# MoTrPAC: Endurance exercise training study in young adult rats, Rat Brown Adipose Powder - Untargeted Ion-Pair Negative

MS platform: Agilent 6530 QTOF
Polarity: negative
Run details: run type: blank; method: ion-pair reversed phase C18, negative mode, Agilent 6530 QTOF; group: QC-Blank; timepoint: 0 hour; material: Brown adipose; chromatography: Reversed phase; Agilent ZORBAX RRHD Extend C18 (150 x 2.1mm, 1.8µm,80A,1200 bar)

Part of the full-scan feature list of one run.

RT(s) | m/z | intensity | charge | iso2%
18 | 59.015 | 1.8e4 | - | -
18 | 310.204 | 1.5e4 | 1 | -
36 | 980.017 | 2.1e5 | 1 | 5
36 | 982.991 | 2.7e4 | 1 | -
36 | 1037.930 | 2.0e4 | 1 | -
36 | 955.972 | 1.5e4 | - | -
36 | 965.999 | 6.1e3 | - | -
36 | 1155.977 | 4.7e3 | - | -
58 | 116.929 | 8.2e3 | - | -
61 | 792.994 | 9.7e3 | - | -
61 | 686.975 | 7.6e3 | - | -
61 | 916.986 | 4.5e3 | - | -
63 | 783.001 | 3.0e4 | - | -
63 | 1119.004 | 1.8e4 | 1 | -
63 | 1111.004 | 1.6e4 | 1 | -
63 | 1064.009 | 1.4e4 | 1 | -
63 | 579.044 | 1.3e4 | 1 | -
63 | 1071.035 | 1.2e4 | 1 | -
63 | 1100.969 | 8.1e3 | 1 | -
63 | 982.008 | 7.9e3 | - | -
63 | 1182.969 | 7.5e3 | 1 | -
63 | 1126.513 | 7.0e3 | - | -
63 | 1154.996 | 5.3e3 | 1 | -
63 | 989.991 | 4.9e3 | - | -
64 | 715.016 | 6.3e5 | 1 | -
64 | 633.015 | 5.9e5 | 1 | -
64 | 551.015 | 5.3e5 | 1 | 4
64 | 797.016 | 5.1e5 | 1 | 7
64 | 879.016 | 4.5e5 | 1 | 8
64 | 469.014 | 4.0e5 | 1 | 3
64 | 961.017 | 3.8e5 | 1 | 9
64 | 387.014 | 3.1e5 | 1 | 3
64 | 1043.017 | 2.9e5 | 1 | 10
64 | 1125.017 | 2.2e5 | - | -
64 | 141.012 | 1.6e5 | 1 | -
64 | 305.013 | 1.6e5 | 1 | 3
64 | 1003.004 | 8.1e4 | 1 | -
64 | 1085.004 | 7.2e4 | 1 | -
64 | 1167.006 | 5.8e4 | 1 | 15
64 | 223.013 | 4.6e4 | - | -
64 | 701.001 | 3.0e4 | 1 | -
64 | 1084.016 | 2.8e4 | - | -
64 | 699.041 | 2.8e4 | - | -
64 | 1127.011 | 2.8e4 | - | -
64 | 59.013 | 2.7e4 | - | -
64 | 863.042 | 2.5e4 | 1 | -
64 | 781.042 | 2.4e4 | 1 | -
64 | 865.002 | 2.4e4 | - | -
64 | 617.042 | 2.3e4 | 1 | -
64 | 1002.015 | 2.2e4 | - | -
64 | 947.003 | 2.2e4 | 1 | -
64 | 945.042 | 2.1e4 | 1 | -
64 | 1027.043 | 1.9e4 | 1 | -
64 | 1029.004 | 1.9e4 | 1 | 39
64 | 1187.008 | 1.8e4 | 1 | -
64 | 1166.517 | 1.8e4 | 1 | -
64 | 743.045 | 1.8e4 | 1 | -
64 | 535.042 | 1.7e4 | - | -
64 | 907.043 | 1.6e4 | 1 | -
64 | 1146.009 | 1.6e4 | 2 | -
64 | 1105.008 | 1.5e4 | 1 | -
64 | 1109.041 | 1.5e4 | 1 | -
64 | 989.039 | 1.4e4 | - | -
64 | 1193.004 | 1.3e4 | 1 | 65
64 | 1191.042 | 1.2e4 | - | -
64 | 453.041 | 1.1e4 | - | -
64 | 1187.511 | 9.9e3 | 2 | -
64 | 1023.007 | 9.4e3 | 2 | -
64 | 941.005 | 7.3e3 | 1 | -
64 | 371.040 | 7.2e3 | - | -
64 | 1064.511 | 7.0e3 | 2 | -
64 | 1036.010 | 6.6e3 | - | -
64 | 729.029 | 5.1e3 | - | -
64 | 900.006 | 4.6e3 | - | -
64 | 812.988 | 4.5e3 | - | -
65 | 839.003 | 9.6e4 | - | -
65 | 675.003 | 9.4e4 | 1 | 7
65 | 757.003 | 9.3e4 | 1 | -
65 | 921.004 | 9.3e4 | - | -
65 | 537.000 | 2.0e4 | - | -
65 | 454.999 | 1.2e4 | - | -
65 | 372.999 | 9.3e3 | - | -
65 | 841.006 | 8.2e3 | - | -
65 | 936.971 | 8.1e3 | 1 | -
65 | 1018.967 | 7.6e3 | - | -
65 | 905.029 | 7.4e3 | - | -
65 | 987.026 | 7.3e3 | 1 | -
65 | 874.004 | 6.9e3 | - | -
65 | 772.969 | 6.7e3 | - | -
65 | 826.046 | 6.0e3 | - | -
65 | 718.003 | 5.9e3 | - | -
65 | 867.012 | 5.8e3 | - | -
65 | 792.003 | 5.6e3 | - | -
65 | 1174.987 | 5.5e3 | - | -
65 | 659.030 | 4.7e3 | - | -
65 | 290.998 | 4.6e3 | - | -
65 | 1133.985 | 4.6e3 | - | -
65 | 620.005 | 4.6e3 | - | -
66 | 593.002 | 8.0e4 | 1 | 5
66 | 511.002 | 6.1e4 | 1 | -
66 | 979.986 | 2.3e4 | 1 | -
66 | 347.001 | 2.2e4 | - | -
66 | 644.973 | 1.7e4 | - | -
66 | 808.972 | 1.5e4 | 1 | 54
66 | 832.987 | 1.5e4 | - | -
66 | 996.988 | 1.4e4 | 1 | -
66 | 914.988 | 1.3e4 | 1 | -
66 | 890.973 | 1.3e4 | - | -
66 | 742.989 | 9.7e3 | - | -
66 | 824.989 | 8.5e3 | - | -
66 | 892.969 | 8.3e3 | 1 | -
66 | 564.969 | 8.3e3 | - | -
66 | 728.970 | 8.1e3 | - | -
66 | 660.989 | 7.7e3 | - | -
66 | 646.971 | 7.2e3 | - | -
66 | 577.029 | 5.0e3 | - | -
66 | 628.002 | 5.0e3 | - | -
66 | 820.977 | 4.5e3 | - | -
67 | 710.985 | 1.2e4 | - | -
68 | 628.990 | 9.0e3 | - | -
68 | 522.972 | 7.1e3 | - | -
68 | 546.990 | 5.7e3 | - | -
69 | 498.984 | 7.1e3 | - | -
69 | 434.951 | 5.2e3 | - | -
70 | 474.968 | 6.2e3 | - | -
70 | 416.979 | 5.2e3 | - | -
71 | 217.003 | 2.0e4 | 1 | -
71 | 234.976 | 1.1e4 | - | -
71 | 374.992 | 5.2e3 | - | -
72 | 116.929 | 1.4e4 | - | -
75 | 323.146 | 6.9e3 | - | -
75 | 280.113 | 4.4e3 | - | -
76 | 150.079 | 1.6e4 | - | -
77 | 122.064 | 4.7e3 | - | -
83 | 160.935 | 7.6e3 | - | -
86 | 361.081 | 1.2e4 | 1 | -
86 | 279.078 | 1.0e4 | - | -
86 | 443.084 | 8.8e3 | 1 | -
86 | 461.057 | 6.2e3 | - | -
86 | 121.089 | 6.1e3 | - | -
86 | 59.014 | 5.7e3 | - | -
86 | 203.092 | 5.6e3 | - | -
86 | 423.155 | 5.1e3 | - | -
86 | 537.043 | 4.9e3 | - | -
86 | 525.088 | 4.5e3 | - | -
102 | 422.998 | 7.1e3 | - | -
106 | 505.000 | 5.8e3 | 1 | -
108 | 498.983 | 7.5e3 | - | -
108 | 434.950 | 6.7e3 | - | -
116 | 141.017 | 1.4e4 | 1 | -
116 | 400.979 | 5.5e3 | - | -
116 | 614.921 | 5.1e3 | 1 | -
117 | 217.003 | 3.7e4 | - | -
117 | 516.954 | 7.5e3 | - | -
117 | 236.972 | 7.4e3 | - | -
117 | 598.956 | 5.2e3 | - | -
117 | 318.975 | 4.5e3 | - | -
118 | 316.979 | 8.9e3 | - | -
118 | 387.027 | 5.7e3 | - | -
119 | 234.976 | 2.1e4 | - | -
119 | 374.992 | 1.4e4 | - | -
119 | 1037.931 | 5.9e3 | - | -
119 | 394.961 | 4.4e3 | - | -
120 | 463.012 | 2.1e4 | - | -
120 | 616.922 | 5.4e3 | - | -
121 | 474.968 | 1.4e4 | 1 | -
121 | 580.985 | 6.1e3 | - | -
122 | 538.998 | 1.4e4 | 1 | -
122 | 480.985 | 1.3e4 | - | -
122 | 510.935 | 7.2e3 | - | -
122 | 574.953 | 6.8e3 | - | -
122 | 720.975 | 6.3e3 | - | -
122 | 656.954 | 5.3e3 | - | -
122 | 532.920 | 5.0e3 | - | -
122 | 576.940 | 4.8e3 | - | -
122 | 492.953 | 4.7e3 | - | -
123 | 381.009 | 2.4e4 | - | -
123 | 398.982 | 1.3e4 | - | -
123 | 416.978 | 6.4e3 | - | -
124 | 299.006 | 2.1e4 | - | -
124 | 556.971 | 1.6e4 | 1 | 51
124 | 545.016 | 1.0e4 | - | -
124 | 621.001 | 9.7e3 | - | -
124 | 714.959 | 6.0e3 | 1 | -
124 | 378.904 | 5.0e3 | - | -
125 | 456.995 | 1.3e4 | 1 | 12
125 | 392.965 | 9.9e3 | - | -
125 | 562.987 | 7.7e3 | - | -
125 | 482.982 | 6.0e3 | - | -
125 | 627.019 | 6.0e3 | - | -
125 | 592.938 | 5.9e3 | - | -
125 | 640.969 | 5.3e3 | - | -
126 | 638.973 | 1.2e4 | - | -
126 | 305.024 | 5.2e3 | - | -
126 | 632.956 | 4.6e3 | - | -
127 | 476.964 | 6.4e3 | 1 | -
127 | 703.004 | 5.3e3 | 1 | -
131 | 216.854 | 1.2e4 | - | -
133 | 540.106 | 7.2e3 | - | -
143 | 116.929 | 3.0e4 | - | -
